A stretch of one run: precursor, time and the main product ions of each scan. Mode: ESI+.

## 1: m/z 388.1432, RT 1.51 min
112.0222:100|89.0606:70|133.0863:38|275.9482:18|177.1124:8|113.0256:3|276.9515:3|371.2298:2|278.9461:2|90.0640:2|311.3245:2|155.0956:2|336.2204:2|96.9187:2|275.0862:2|148.8592:2|316.2489:2|212.0719:2|250.8919:2|308.3125:2|344.7285:2|97.1197:2

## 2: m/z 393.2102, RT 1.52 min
393.2106:100|149.0240:35|150.0274:6|71.0866:5|92.0423:4|288.8227:3|140.9886:3|286.3181:3|273.9696:3|104.1391:3|84.8678:3|72.0543:2

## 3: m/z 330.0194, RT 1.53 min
219.0053:100|187.0332:96|330.0196:48|98.9850:17|220.0113:12|92.0423:4|181.2133:3|88.9393:3|88.9455:3

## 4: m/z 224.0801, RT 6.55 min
224.0802:100|111.0144:34|113.0100:22|222.0237:21|112.0177:6|222.0337:4|185.0490:4|129.1648:4|88.0737:3|77.0509:3|149.1951:3|117.0677:3|110.1132:3|57.9044:3|54.0829:3|83.0510:3

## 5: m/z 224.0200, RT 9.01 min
222.0245:100|111.0144:59|113.0101:42|224.0201:36|112.0176:20|190.0369:4|187.0331:4|189.0291:4|67.0426:3|189.0448:3|188.0426:3|114.0135:2|80.0505:2|144.9816:2

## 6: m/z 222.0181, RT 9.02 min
111.0144:100|187.0332:9|188.0412:9|112.0176:6|113.0101:4|67.0426:4|80.0504:3

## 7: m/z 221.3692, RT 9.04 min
111.0144:100|188.0411:11|187.0331:7|112.0176:4|113.0102:4|142.9857:3

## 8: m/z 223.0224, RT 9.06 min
221.0210:100|111.0144:23|112.0177:4|113.0101:3|187.0332:2|188.0419:2

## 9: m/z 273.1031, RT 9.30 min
273.1029:100|245.1078:1

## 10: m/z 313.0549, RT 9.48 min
313.0551:100|273.1029:21|253.0187:12|209.1179:4|219.0578:3|237.1131:2|255.0153:2|254.0223:2|297.1142:2|59.0615:2|210.1215:1|238.1164:1|235.0083:1

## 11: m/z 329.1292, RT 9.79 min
273.1030:100|274.1065:19|98.9850:14|219.0054:9

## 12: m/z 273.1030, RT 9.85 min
273.1029:100|271.0867:1

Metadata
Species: Homo sapiens
Instrument: Q Exactive
Material: cultured cells
Study: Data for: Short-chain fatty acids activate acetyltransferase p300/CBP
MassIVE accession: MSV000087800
